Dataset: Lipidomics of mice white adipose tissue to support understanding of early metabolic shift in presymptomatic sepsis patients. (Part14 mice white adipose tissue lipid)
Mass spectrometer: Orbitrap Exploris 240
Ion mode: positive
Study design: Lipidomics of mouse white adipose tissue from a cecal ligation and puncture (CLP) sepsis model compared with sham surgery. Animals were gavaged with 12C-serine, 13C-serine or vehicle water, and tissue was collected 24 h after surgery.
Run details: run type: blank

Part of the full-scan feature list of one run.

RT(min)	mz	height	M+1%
16.39	838.781	3.1e5	37
16.40	202.078	2.0e6	11
16.40	796.739	1.1e6	58
16.40	852.800	7.8e5	48
16.40	801.694	4.7e5	-
16.40	802.697	4.4e5	-
16.40	203.086	3.7e5	-
16.40	1499.411	2.6e5	-
16.40	824.768	2.5e5	-
16.42	822.755	3.0e5	60
16.45	874.786	5.7e5	59
16.46	848.770	4.0e5	59
16.46	879.741	3.1e5	64
16.46	930.847	2.8e5	65
16.47	900.802	3.9e5	66
16.54	810.755	5.4e5	62
16.54	866.817	3.5e5	57
16.54	815.710	3.0e5	59
16.70	829.725	8.0e5	70
16.70	845.700	3.9e5	53
16.71	824.770	1.5e6	60
16.71	880.833	9.3e5	63
16.71	850.786	6.8e5	61
16.71	876.801	6.2e5	62
16.71	932.864	3.8e5	53
16.71	906.848	3.8e5	71
16.71	855.741	3.7e5	53
16.71	866.819	3.3e5	67
16.71	958.880	3.2e5	49
16.71	881.757	3.1e5	68
16.71	907.773	2.8e5	58
16.72	902.817	5.4e5	64
16.85	838.785	5.6e5	47
16.85	894.849	5.4e5	49
16.86	757.693	3.5e5	-
16.87	1333.322	1.3e7	96
16.87	369.352	9.7e6	33
16.87	675.678	4.7e6	44
16.87	680.634	1.1e6	45
16.87	1026.996	8.6e5	68
16.87	1354.251	8.6e5	84
16.87	1316.295	7.0e5	89
16.87	1337.261	4.6e5	-
16.87	696.608	4.2e5	46
16.87	548.504	2.7e5	51
16.88	1338.277	4.9e6	94
16.88	1332.316	1.6e6	-
16.88	700.596	4.0e5	31
16.88	674.672	2.3e5	-
16.91	774.691	2.5e5	-
16.97	852.802	8.5e5	59
16.97	908.864	5.5e5	75
16.97	878.817	3.3e5	67
16.98	857.757	4.5e5	51
17.22	880.833	6.6e5	57
17.22	885.788	3.6e5	61
17.24	936.896	3.8e5	65
17.47	908.864	4.0e5	54
17.47	964.927	2.4e5	72
19.07	371.240	3.9e5	-
20.31	228.105	7.9e5	-
20.85	512.416	2.3e5	-
20.96	216.923	3.2e5	-
20.98	388.394	3.3e6	29
20.98	360.363	1.7e6	25
20.99	304.300	3.9e5	-
20.99	217.105	3.3e5	-
21.00	295.957	6.2e5	8
21.01	362.926	4.1e5	8
21.01	408.919	3.1e5	20
21.03	226.951	1.4e6	-
21.03	430.914	5.8e5	-
21.03	272.944	5.0e5	15
21.03	498.901	3.6e5	-
21.03	566.889	3.5e5	-
21.04	424.897	3.2e5	-
21.05	288.922	8.3e5	5
21.28	513.843	2.3e5	-
21.32	388.394	2.5e5	-
21.33	379.014	2.4e5	-
